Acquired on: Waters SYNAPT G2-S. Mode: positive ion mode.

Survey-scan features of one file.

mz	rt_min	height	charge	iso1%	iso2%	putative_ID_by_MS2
164.920	0.62	5.0e4	-	-	-
164.929	0.62	1.3e4	-	-	-
136.931	0.62	5.9e3	-	-	-
144.102	0.70	5.4e6	1	8	-
166.083	0.70	6.4e4	-	-	-
182.056	0.70	4.4e4	-	-	-
132.076	0.70	8.5e3	-	-	-
130.086	0.70	6.5e3	-	-	-
162.111	0.70	5.8e3	-	-	-
203.051	0.70	3.9e3	-	-	-
137.070	0.70	2.1e3	-	-	-
125.070	0.70	1.9e3	-	-	-
217.153	0.76	5.6e4	-	-	-
114.066	0.76	4.6e4	-	-	-
156.076	0.76	1.2e4	-	-	-
229.117	0.76	1.1e4	-	-	-
110.071	0.76	5.8e3	-	-	-
101.059	0.76	5.8e3	-	-	-
124.086	0.76	3.4e3	-	-	-
241.128	0.76	2.7e3	-	-	-
123.055	0.76	2.6e3	-	-	-
110.060	0.84	5.6e4	-	-	-
158.117	0.84	2.8e3	-	-	-
144.065	0.84	2.7e3	-	-	-
215.015	0.90	1.4e5	1	7	-
169.035	0.90	4.9e4	1	6	-
271.073	0.90	2.3e4	1	14	5
204.122	0.90	2.0e4	1	11	-
166.071	0.90	1.9e4	1	10	-
236.997	0.90	1.9e4	1	8	-
423.004	0.90	1.3e4	-	-	-
142.086	0.90	1.3e4	-	-	-
182.026	0.90	1.0e4	1	12	6
208.041	0.90	9.7e3	1	13	-
137.045	0.90	9.5e3	-	-	-
293.054	0.90	8.2e3	1	13	-
140.016	0.90	8.1e3	-	-	-
254.046	0.90	4.9e3	-	-	-
225.067	0.90	4.4e3	-	-	-
132.986	0.90	4.1e3	-	-	-
141.040	0.90	4.1e3	-	-	-
211.069	0.90	4.0e3	-	-	-
204.085	0.90	3.7e3	-	-	-
226.068	0.90	3.7e3	-	-	-
152.008	0.90	3.2e3	-	-	-
312.114	0.90	3.1e3	1	17	-
166.031	0.90	2.6e3	-	-	-
297.106	0.90	2.0e3	-	-	-
229.153	0.98	2.0e5	1	10	1
393.979	0.98	1.3e4	-	-	-
167.055	0.98	1.2e4	-	-	-
201.954	0.98	7.2e3	-	-	-
153.040	0.98	6.2e3	-	-	-
290.133	0.98	5.0e3	-	-	-
110.034	0.98	3.2e3	-	-	-
226.117	0.98	2.3e3	-	-	-
182.066	0.98	2.3e3	-	-	-
328.954	0.98	2.2e3	-	-	-
186.020	0.98	2.0e3	-	-	-
230.980	0.98	1.9e3	-	-	-
146.080	1.04	2.4e4	-	-	-
202.117	1.04	2.0e4	-	-	-
262.127	1.04	1.2e4	-	-	-
215.137	1.04	5.5e3	-	-	-
130.049	1.04	4.0e3	-	-	-
248.147	1.04	3.1e3	-	-	-
157.012	1.04	2.5e3	-	-	-
160.107	1.10	4.5e4	-	-	-
344.056	1.10	2.0e4	-	-	-
204.133	1.10	1.4e4	-	-	-
136.075	1.10	1.4e4	-	-	-
119.048	1.10	8.6e3	-	-	-
139.002	1.10	8.6e3	-	-	-
123.043	1.10	7.9e3	-	-	-
165.054	1.10	6.8e3	-	-	-
182.080	1.10	6.5e3	-	-	-
147.043	1.10	5.6e3	-	-	-
100.075	1.10	3.6e3	-	-	-
247.106	1.10	3.6e3	-	-	-
212.052	1.10	2.8e3	-	-	-
143.033	1.10	2.1e3	-	-	-
241.153	1.17	3.4e4	1	12	-
367.147	1.17	3.0e4	1	17	3
231.082	1.17	1.5e4	-	-	-
216.031	1.17	1.0e4	-	-	-
262.036	1.17	9.4e3	-	-	-
284.018	1.17	7.1e3	-	-	-
389.129	1.17	4.1e3	-	-	-
204.062	1.17	3.4e3	-	-	-
112.050	1.17	3.0e3	-	-	-
306.000	1.17	2.8e3	-	-	-
116.070	1.17	2.1e3	-	-	-
365.171	1.23	2.7e3	-	-	-
174.123	1.31	1.1e5	1	7	1
170.091	1.31	1.7e4	1	10	-
136.039	1.31	1.6e4	-	-	-
247.127	1.31	9.9e3	1	11	-
326.084	1.31	6.1e3	-	-	-
118.086	1.31	5.7e3	1	9	-
154.049	1.31	5.5e3	-	-	-
175.047	1.31	3.4e3	-	-	-
151.060	1.31	3.1e3	-	-	-
268.102	1.31	2.7e3	-	-	-
136.061	1.31	2.5e3	-	-	-
230.101	1.31	2.5e3	-	-	-
269.109	1.31	2.1e3	-	-	-
153.065	1.37	1.5e5	1	7	-
173.078	1.37	4.0e4	1	7	-
330.057	1.37	4.0e3	-	-	-
108.044	1.37	2.4e3	-	-	-
189.042	1.37	2.0e3	-	-	-
235.048	1.37	1.9e3	-	-	-
182.066	1.45	2.7e4	-	-	-
447.104	1.45	8.4e3	-	-	-	C17H23N2O10S+
168.063	1.45	8.3e3	1	8	-
166.049	1.45	6.4e3	-	-	-
187.057	1.45	5.6e3	-	-	-
144.065	1.45	4.8e3	-	-	-
184.059	1.45	4.5e3	-	-	-
149.022	1.45	2.8e3	-	-	-
148.039	1.45	2.2e3	-	-	-
276.143	1.50	2.0e4	-	-	-
343.061	1.50	1.9e4	1	13	-
257.112	1.50	1.3e4	-	-	-
239.099	1.50	1.1e4	-	-	-
279.091	1.50	2.3e3	-	-	-
365.043	1.50	2.1e3	-	-	-
407.113	1.56	2.2e4	1	16	-
203.081	1.56	1.8e4	-	-	-
260.148	1.56	1.1e4	-	-	-
221.091	1.56	1.1e4	-	-	-
175.086	1.56	9.1e3	-	-	-
139.049	1.56	8.2e3	-	-	-
252.071	1.56	5.2e3	-	-	-
130.065	1.56	4.8e3	-	-	-
157.075	1.56	4.4e3	-	-	-
145.049	1.56	4.0e3	-	-	-
158.059	1.56	3.3e3	-	-	-
137.045	1.56	2.5e3	-	-	-
322.037	1.56	2.3e3	-	-	-
372.064	1.64	6.7e3	-	-	-
125.023	1.64	5.2e3	-	-	-
152.070	1.70	3.8e5	1	7	-
350.082	1.70	2.6e5	1	13	-
120.080	1.70	6.6e4	1	8	-
262.163	1.70	6.5e4	-	-	-
110.059	1.70	6.4e4	-	-	-
328.100	1.70	5.9e4	-	-	-
380.092	1.70	4.5e4	-	-	-
174.052	1.70	2.4e4	1	8	-
167.056	1.70	2.1e4	-	-	-
166.085	1.70	1.6e4	1	11	-
272.123	1.70	3.7e3	-	-	-
151.061	1.70	2.9e3	-	-	-
367.147	1.78	1.0e5	-	-	-
232.026	1.78	4.9e4	-	-	-
182.026	1.78	4.6e4	-	-	-
208.042	1.78	4.5e4	-	-	-
254.046	1.78	2.0e4	-	-	-
118.086	1.78	1.7e4	-	-	-
204.085	1.78	1.3e4	-	-	-
100.075	1.78	1.2e4	-	-	-
103.054	1.78	7.7e3	-	-	-
127.039	1.78	6.3e3	-	-	-
217.103	1.78	5.9e3	-	-	-
288.142	1.78	5.7e3	-	-	-
169.096	1.78	5.4e3	-	-	-
243.132	1.78	4.7e3	-	-	-
192.065	1.78	4.2e3	-	-	-
126.054	1.78	3.7e3	-	-	-
256.116	1.78	3.3e3	-	-	-
325.051	1.78	3.1e3	-	-	-
150.054	1.78	2.2e3	-	-	-
190.047	1.78	2.1e3	-	-	-
180.087	1.84	1.7e5	-	-	-	C7H10N5O+
181.071	1.84	1.4e5	-	-	-
182.080	1.84	8.9e4	1	9	-
290.158	1.84	6.4e4	1	14	-
227.101	1.84	1.6e4	-	-	-
108.044	1.84	1.3e4	-	-	-
221.091	1.84	1.0e4	-	-	-
223.095	1.84	9.9e3	-	-	-
116.070	1.84	7.6e3	-	-	-
204.063	1.84	7.5e3	-	-	-
175.085	1.84	6.8e3	-	-	-
240.121	1.84	6.3e3	-	-	-
396.066	1.84	5.3e3	-	-	-
107.049	1.84	5.1e3	-	-	-
184.096	1.84	5.0e3	-	-	-
140.070	1.84	5.0e3	-	-	-
194.116	1.84	3.7e3	-	-	-
153.054	1.84	3.2e3	-	-	-
192.101	1.84	2.8e3	-	-	-
170.080	1.84	2.8e3	-	-	-
158.059	1.84	2.4e3	-	-	-
213.073	1.84	2.1e3	-	-	-
247.127	1.92	7.1e4	-	-	-
126.091	1.92	5.9e4	-	-	-
173.080	1.92	5.5e4	-	-	-
121.028	1.92	4.5e4	-	-	-
